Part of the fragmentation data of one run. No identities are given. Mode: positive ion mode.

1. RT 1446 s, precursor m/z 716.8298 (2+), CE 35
- 128.954 Th / 69
- 340.882 Th / 8
- 446.846 Th / 43
- 464.857 Th / 4
- 486.839 Th / 100
- 499.828 Th / 18
- 504.849 Th / 5
- 870.703 Th / 14
- 888.713 Th / 8

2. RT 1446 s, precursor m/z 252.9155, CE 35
- 128.954 Th / 100
- 226.936 Th / 14
- 234.918 Th / 5

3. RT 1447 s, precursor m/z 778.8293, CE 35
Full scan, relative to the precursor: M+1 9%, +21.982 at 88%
- 128.954 Th / 63
- 213.939 Th / 6
- 340.882 Th / 9
- 446.846 Th / 29
- 486.839 Th / 100
- 504.850 Th / 5

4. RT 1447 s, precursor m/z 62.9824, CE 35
- 50.257 Th / 1
- 54.730 Th / 2
- 62.982 Th / 100

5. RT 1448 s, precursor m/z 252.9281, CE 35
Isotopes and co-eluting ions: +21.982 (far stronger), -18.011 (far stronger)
- 128.954 Th / 100
- 226.936 Th / 14
- 234.918 Th / 4

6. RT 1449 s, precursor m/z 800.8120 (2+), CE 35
- 128.954 Th / 65
- 446.846 Th / 3
- 552.810 Th / 100
- 976.667 Th / 13

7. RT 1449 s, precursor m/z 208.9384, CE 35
- 128.954 Th / 100

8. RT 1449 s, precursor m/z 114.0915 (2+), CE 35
- 59.830 Th / 1
- 68.050 Th / 1
- 69.071 Th / 4
- 70.066 Th / 1
- 71.061 Th / 1
- 71.069 Th / 1
- 72.081 Th / 2
- 72.887 Th / 1
- 72.894 Th / 1
- 72.928 Th / 1
- 74.048 Th / 1
- 79.055 Th / 5
- 79.142 Th / 1
- 86.061 Th / 1
- 86.097 Th / 1
- 96.081 Th / 5
- 97.065 Th / 1
- 97.085 Th / 1
- 114.092 Th / 100
- 139.147 Th / 1
- 214.693 Th / 3
- 214.706 Th / 3

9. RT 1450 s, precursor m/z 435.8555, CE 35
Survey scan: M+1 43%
- 62.982 Th / 3
- 128.954 Th / 100

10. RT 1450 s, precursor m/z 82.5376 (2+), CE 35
- 62.025 Th / 5
- 71.030 Th / 100
- 71.530 Th / 10
- 80.035 Th / 22
- 82.538 Th / 5
- 100.025 Th / 6
- 118.035 Th / 4

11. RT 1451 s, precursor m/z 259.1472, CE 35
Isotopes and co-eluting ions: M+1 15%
- 61.944 Th / 25
- 104.135 Th / 28
- 128.954 Th / 100
- 130.028 Th / 30
- 161.010 Th / 23

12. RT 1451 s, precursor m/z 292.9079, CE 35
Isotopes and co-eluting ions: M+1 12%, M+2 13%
- 128.954 Th / 100
- 226.936 Th / 8
- 292.908 Th / 22

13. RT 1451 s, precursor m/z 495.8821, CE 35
- 62.023 Th / 10
- 72.977 Th / 11
- 128.954 Th / 100
- 136.056 Th / 11
- 156.966 Th / 10
- 175.876 Th / 10
- 220.157 Th / 10
- 277.131 Th / 11
- 301.987 Th / 26
- 309.047 Th / 12
- 359.398 Th / 10
- 369.368 Th / 12
- 426.905 Th / 12

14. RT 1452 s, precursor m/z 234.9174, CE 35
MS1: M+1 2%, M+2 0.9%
- 128.954 Th / 100

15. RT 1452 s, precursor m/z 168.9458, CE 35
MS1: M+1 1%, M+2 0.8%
- 128.954 Th / 100

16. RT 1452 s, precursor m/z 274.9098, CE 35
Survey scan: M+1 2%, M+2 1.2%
- 128.954 Th / 100
- 234.918 Th / 6
- 274.910 Th / 7

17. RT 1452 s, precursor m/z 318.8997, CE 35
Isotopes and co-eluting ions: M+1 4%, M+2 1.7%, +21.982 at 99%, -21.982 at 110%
- 128.954 Th / 100
- 234.918 Th / 7
- 274.910 Th / 27

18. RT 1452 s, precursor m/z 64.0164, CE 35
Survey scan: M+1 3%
- 58.528 Th / 92
- 59.556 Th / 100
- 60.027 Th / 86

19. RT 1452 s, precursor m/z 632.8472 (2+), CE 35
- 128.954 Th / 64
- 340.882 Th / 8
- 446.846 Th / 100
- 464.857 Th / 6
- 764.739 Th / 8

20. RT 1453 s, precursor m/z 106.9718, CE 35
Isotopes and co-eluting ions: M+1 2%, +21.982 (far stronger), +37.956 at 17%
- 50.416 Th / 79
- 51.840 Th / 72
- 53.902 Th / 76
- 56.664 Th / 82
- 62.022 Th / 86
- 62.433 Th / 83
- 64.654 Th / 75
- 64.735 Th / 86
- 65.610 Th / 87
- 67.148 Th / 76
- 67.423 Th / 83
- 67.487 Th / 83
- 69.622 Th / 78
- 70.159 Th / 87
- 73.216 Th / 100
- 73.227 Th / 84
- 91.656 Th / 91

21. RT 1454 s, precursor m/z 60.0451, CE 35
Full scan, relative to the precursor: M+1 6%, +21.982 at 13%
- 60.045 Th / 100

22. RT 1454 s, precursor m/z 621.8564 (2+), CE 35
- 128.954 Th / 100
- 413.860 Th / 69
- 414.362 Th / 4
- 552.810 Th / 4
- 658.775 Th / 29
- 698.767 Th / 28

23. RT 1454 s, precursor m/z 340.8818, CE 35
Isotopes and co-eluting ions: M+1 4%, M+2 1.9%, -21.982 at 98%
- 128.954 Th / 100
- 234.918 Th / 8
- 340.882 Th / 12

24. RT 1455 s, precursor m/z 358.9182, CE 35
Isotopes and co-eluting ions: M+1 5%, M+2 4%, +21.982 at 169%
- 128.954 Th / 100
- 340.882 Th / 6

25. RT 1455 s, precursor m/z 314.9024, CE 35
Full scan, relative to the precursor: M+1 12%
- 128.954 Th / 100
- 234.918 Th / 11
- 274.910 Th / 26
- 314.902 Th / 15

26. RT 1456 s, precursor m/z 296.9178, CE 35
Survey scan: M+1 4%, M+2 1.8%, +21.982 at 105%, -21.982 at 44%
- 128.954 Th / 100
- 214.177 Th / 26
- 214.190 Th / 5
- 234.918 Th / 20

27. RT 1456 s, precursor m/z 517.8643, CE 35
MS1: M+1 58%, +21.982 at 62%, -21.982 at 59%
- 128.954 Th / 100

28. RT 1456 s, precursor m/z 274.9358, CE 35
- 128.954 Th / 100
- 234.918 Th / 5

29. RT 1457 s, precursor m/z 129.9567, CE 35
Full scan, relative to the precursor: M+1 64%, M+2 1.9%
- 62.982 Th / 18
- 87.981 Th / 1
- 129.957 Th / 100

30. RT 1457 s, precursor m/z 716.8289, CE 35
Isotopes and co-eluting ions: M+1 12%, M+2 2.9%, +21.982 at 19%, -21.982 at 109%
- 128.954 Th / 100
- 340.882 Th / 7
- 446.846 Th / 24
- 486.838 Th / 58
- 499.828 Th / 5

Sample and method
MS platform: Q Exactive
Sample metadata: method: HILIC positive mode DDA; latitude and longitude as deposited: 48.15 N, 123.01 W; time: 96 hours; treatment: 13C7,15N-labelled homarine; dose: 90 nM; setting: Puget Sound seawater, 8 m depth, summer; material: marine particulate matter on filter
Title: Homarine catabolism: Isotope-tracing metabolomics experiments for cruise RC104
